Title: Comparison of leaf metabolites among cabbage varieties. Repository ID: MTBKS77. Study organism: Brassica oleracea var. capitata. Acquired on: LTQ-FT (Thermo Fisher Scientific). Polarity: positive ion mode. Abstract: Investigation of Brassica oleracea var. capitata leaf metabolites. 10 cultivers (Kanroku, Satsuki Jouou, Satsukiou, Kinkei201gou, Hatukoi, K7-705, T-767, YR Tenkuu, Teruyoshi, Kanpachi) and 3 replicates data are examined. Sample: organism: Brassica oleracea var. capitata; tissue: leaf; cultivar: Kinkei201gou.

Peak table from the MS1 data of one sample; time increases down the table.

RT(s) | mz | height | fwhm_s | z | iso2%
2392 | 376.021 | 1.1e4 | 17 | - | -
2394 | 1134.745 | 1.0e4 | 19 | - | -
2394 | 851.548 | 1.0e4 | 23 | - | -
2396 | 727.493 | 8.3e3 | 9 | - | -
2396 | 469.361 | 8.0e3 | 28 | - | -
2397 | 381.035 | 4.5e4 | 38 | - | -
2397 | 382.029 | 3.6e4 | 8 | - | -
2397 | 1121.732 | 1.9e4 | 114 | - | -
2401 | 554.176 | 1.8e4 | 93 | - | -
2401 | 508.384 | 1.2e4 | 19 | - | -
2401 | 726.377 | 1.1e4 | 15 | - | -
2401 | 237.187 | 1.0e4 | 9 | - | -
2401 | 1139.567 | 8.5e3 | 17 | - | -
2401 | 711.483 | 8.4e3 | 26 | - | -
2403 | 249.206 | 2.2e4 | 21 | - | -
2405 | 382.029 | 2.5e4 | 7 | - | -
2405 | 1119.652 | 1.7e4 | 122 | - | -
2405 | 359.261 | 9.8e3 | 33 | - | -
2409 | 420.331 | 3.4e4 | 11 | - | -
2411 | 376.305 | 5.2e4 | 11 | - | -
2411 | 728.367 | 1.1e4 | 17 | - | -
2412 | 308.000 | 2.5e4 | 68 | - | -
2412 | 1219.780 | 9.9e3 | 13 | - | -
2412 | 1134.743 | 8.8e3 | 10 | - | -
2412 | 611.264 | 7.5e3 | 36 | - | -
2414 | 382.029 | 3.4e4 | 29 | - | -
2414 | 641.402 | 1.7e4 | 24 | - | -
2414 | 1118.764 | 1.6e4 | 33 | - | -
2414 | 1124.753 | 1.3e4 | 61 | - | -
2416 | 694.452 | 1.7e4 | 28 | - | -
2416 | 696.469 | 1.4e4 | 48 | - | -
2416 | 223.514 | 1.3e4 | 38 | - | -
2416 | 709.497 | 1.2e4 | 35 | - | -
2416 | 810.454 | 1.0e4 | 136 | - | -
2416 | 224.185 | 9.5e3 | 39 | - | -
2418 | 253.086 | 3.0e4 | 26 | - | -
2418 | 464.358 | 1.7e4 | 28 | - | -
2418 | 811.902 | 1.7e4 | 47 | - | -
2420 | 381.035 | 3.4e4 | 22 | - | -
2420 | 778.523 | 2.1e4 | 28 | 1 | -
2420 | 469.347 | 8.4e3 | 23 | - | -
2420 | 223.511 | 8.0e3 | 15 | - | -
2422 | 420.331 | 2.9e4 | 8 | - | -
2422 | 1495.784 | 1.8e4 | 215 | - | -
2422 | 332.279 | 1.8e4 | 11 | - | -
2422 | 389.111 | 1.7e4 | 39 | - | -
2422 | 610.273 | 1.4e4 | 9 | - | -
2422 | 353.724 | 9.6e3 | 11 | - | -
2424 | 712.489 | 1.1e4 | 29 | - | -
2424 | 376.021 | 9.7e3 | 26 | - | -
2424 | 532.307 | 8.3e3 | 7 | - | -
2425 | 383.367 | 2.0e4 | 33 | - | -
2425 | 249.206 | 1.6e4 | 11 | - | -
2427 | 846.424 | 2.6e4 | 11 | - | -
2427 | 597.303 | 1.3e4 | 9 | - | -
2427 | 1124.722 | 1.3e4 | 22 | - | -
2427 | 640.286 | 1.0e4 | 14 | - | -
2429 | 794.236 | 4.0e4 | 14 | - | -
2429 | 266.232 | 3.8e4 | 16 | - | -
2429 | 299.149 | 3.5e4 | 11 | - | -
2429 | 790.202 | 2.5e4 | 16 | - | -
2429 | 1017.519 | 2.4e4 | 9 | 2 | -
2429 | 1192.742 | 2.0e4 | 16 | - | -
2429 | 415.221 | 1.9e4 | 11 | - | -
2429 | 1101.633 | 1.3e4 | 11 | - | -
2429 | 453.167 | 1.3e4 | 12 | - | -
2429 | 711.463 | 1.1e4 | 25 | - | -
2429 | 432.215 | 8.4e3 | 9 | - | -
2429 | 778.575 | 7.6e3 | 14 | - | -
2431 | 446.254 | 4.6e4 | 16 | 1 | -
2431 | 867.372 | 4.0e4 | 11 | 1 | -
2431 | 339.345 | 3.3e4 | 11 | - | -
2431 | 460.269 | 2.5e4 | 16 | - | -
2431 | 792.199 | 2.3e4 | 14 | - | -
2431 | 516.295 | 1.5e4 | 11 | - | -
2431 | 433.236 | 1.4e4 | 11 | - | -
2431 | 610.306 | 1.2e4 | 144 | - | -
2431 | 198.185 | 1.1e4 | 16 | - | -
2431 | 792.259 | 1.1e4 | 12 | - | -
2432 | 532.348 | 4.0e4 | 13 | - | -
2432 | 485.264 | 1.3e4 | 9 | - | -
2432 | 665.494 | 1.0e4 | 43 | - | -
2434 | 515.321 | 3.4e4 | 11 | - | -
2434 | 377.047 | 8.9e3 | 42 | - | -
2436 | 249.206 | 1.6e4 | 18 | - | -
2438 | 835.535 | 3.1e4 | 132 | - | -
2438 | 309.997 | 2.8e4 | 48 | - | -
2438 | 223.517 | 1.2e4 | 33 | - | -
2440 | 235.186 | 9.7e3 | 21 | - | -
2440 | 727.491 | 8.4e3 | 19 | - | -
2441 | 308.000 | 2.8e4 | 21 | - | -
2441 | 327.271 | 1.7e4 | 24 | - | -
2441 | 707.449 | 1.7e4 | 48 | - | -
2441 | 338.334 | 1.6e4 | 93 | - | -
2441 | 545.943 | 9.7e3 | 18 | - | -
2443 | 664.491 | 2.9e4 | 206 | - | -
2443 | 811.402 | 2.4e4 | 54 | - | -
2445 | 376.287 | 1.1e4 | 29 | - | -
2447 | 714.506 | 1.3e4 | 21 | - | -
2447 | 852.560 | 1.3e4 | 32 | - | -
2447 | 596.475 | 1.2e4 | 16 | - | -
2448 | 574.491 | 1.3e4 | 19 | - | -
2448 | 546.277 | 9.5e3 | 10 | - | -
2450 | 1134.745 | 1.1e4 | 33 | - | -
2450 | 1218.780 | 1.0e4 | 14 | - | -
2450 | 1120.657 | 8.7e3 | 12 | - | -
2452 | 376.022 | 1.1e4 | 28 | - | -
2452 | 708.484 | 8.6e3 | 16 | - | -
2452 | 540.622 | 8.0e3 | 30 | - | -
2452 | 729.526 | 7.6e3 | 7 | - | -
2453 | 599.386 | 1.7e4 | 14 | - | -
2453 | 653.381 | 1.7e4 | 55 | - | -
2453 | 315.093 | 1.5e4 | 9 | - | -
2453 | 833.473 | 1.1e4 | 33 | - | -
2453 | 833.499 | 9.0e3 | 32 | - | -
2453 | 1119.799 | 7.8e3 | 14 | - | -
2455 | 835.518 | 9.4e3 | 18 | - | -
2457 | 253.086 | 2.5e4 | 14 | - | -
2457 | 687.487 | 1.3e4 | 72 | - | -
2457 | 725.476 | 9.1e3 | 33 | - | -
2457 | 469.344 | 7.8e3 | 16 | - | -
2458 | 710.472 | 1.4e4 | 14 | - | -
2460 | 249.206 | 1.9e4 | 21 | - | -
2460 | 612.208 | 1.4e4 | 37 | - | -
2460 | 758.571 | 1.1e4 | 16 | - | -
2460 | 600.388 | 8.4e3 | 9 | - | -
2460 | 711.462 | 8.1e3 | 12 | - | -
2460 | 1124.756 | 8.0e3 | 14 | - | -
2462 | 266.232 | 3.7e4 | 54 | - | -
2462 | 608.267 | 1.2e4 | 28 | - | -
2464 | 284.330 | 5.6e4 | 10 | - | -
2464 | 1119.767 | 1.2e4 | 40 | - | -
2466 | 327.271 | 1.4e4 | 17 | - | -
2468 | 381.035 | 4.0e4 | 26 | - | -
2468 | 284.325 | 1.6e4 | 10 | - | -
2468 | 709.447 | 1.5e4 | 51 | 1 | -
2468 | 1147.760 | 8.5e3 | 14 | - | -
2469 | 515.321 | 2.9e4 | 10 | - | -
2469 | 532.348 | 1.8e4 | 12 | - | -
2469 | 1124.722 | 1.6e4 | 79 | - | -
2469 | 729.526 | 1.4e4 | 21 | - | -
2469 | 778.574 | 1.3e4 | 77 | - | -
2469 | 338.345 | 1.3e4 | 18 | - | -
2469 | 540.601 | 1.0e4 | 19 | - | -
2469 | 1118.793 | 1.0e4 | 33 | - | -
2469 | 1120.652 | 8.3e3 | 19 | - | -
2471 | 309.997 | 2.0e4 | 38 | - | -
2471 | 712.489 | 1.3e4 | 63 | - | -
2471 | 725.436 | 7.9e3 | 35 | - | -
2473 | 308.000 | 2.8e4 | 45 | - | -
2473 | 249.206 | 1.5e4 | 15 | - | -
2474 | 933.634 | 1.1e4 | 35 | - | -
2474 | 1104.706 | 1.1e4 | 31 | - | -
2474 | 599.503 | 9.7e3 | 12 | - | -
2476 | 811.920 | 3.4e4 | 129 | - | -
2476 | 1139.568 | 1.2e4 | 14 | - | -
2476 | 1102.619 | 1.1e4 | 98 | - | -
2476 | 1142.659 | 1.1e4 | 12 | - | -
2476 | 780.558 | 9.2e3 | 19 | - | -
2476 | 381.030 | 8.3e3 | 17 | - | -
2478 | 454.287 | 2.0e4 | 12 | - | -
2479 | 223.518 | 1.1e4 | 12 | - | -
2479 | 1124.755 | 9.6e3 | 35 | - | -
2481 | 811.900 | 1.3e4 | 17 | - | -
2481 | 223.521 | 1.1e4 | 16 | - | -
2483 | 778.523 | 4.6e4 | 14 | - | -
2483 | 551.351 | 3.1e4 | 19 | - | -
2485 | 710.471 | 1.4e4 | 26 | - | -
2486 | 709.496 | 1.2e4 | 11 | - | -
2488 | 469.353 | 5.0e4 | 128 | - | -
2488 | 266.232 | 3.3e4 | 11 | - | -
2488 | 609.302 | 3.1e4 | 543 | - | -
2488 | 382.029 | 3.1e4 | 59 | - | -
2488 | 380.038 | 2.2e4 | 24 | - | -
2488 | 810.437 | 1.7e4 | 163 | 2 | -
2488 | 609.238 | 1.4e4 | 12 | - | -
2488 | 779.561 | 1.3e4 | 28 | - | -
2488 | 835.518 | 1.2e4 | 32 | - | -
2490 | 833.500 | 8.2e3 | 18 | - | -
2492 | 541.280 | 3.8e4 | 18 | - | -
2492 | 1123.717 | 2.2e4 | 96 | - | -
2494 | 778.499 | 5.2e4 | 132 | 1 | -
2494 | 341.250 | 9.6e3 | 71 | - | -
2494 | 611.262 | 8.1e3 | 18 | - | -
2495 | 377.038 | 2.9e4 | 88 | - | -
2495 | 779.526 | 2.6e4 | 42 | - | -
2495 | 1316.741 | 1.7e4 | 49 | - | -
2495 | 811.902 | 9.7e3 | 9 | - | -
2497 | 780.544 | 4.5e4 | 129 | - | -
2497 | 266.232 | 3.5e4 | 30 | - | -
2497 | 249.206 | 1.5e4 | 21 | - | -
2499 | 339.345 | 2.7e4 | 30 | - | -
2499 | 253.086 | 2.4e4 | 14 | - | -
2499 | 714.506 | 1.3e4 | 16 | - | -
2499 | 669.376 | 1.1e4 | 19 | - | -
2499 | 824.544 | 8.2e3 | 14 | - | -
2500 | 381.035 | 4.5e4 | 21 | - | -
2500 | 379.029 | 1.4e4 | 39 | - | -
2500 | 724.477 | 1.2e4 | 7 | - | -
2500 | 688.491 | 9.7e3 | 30 | - | -
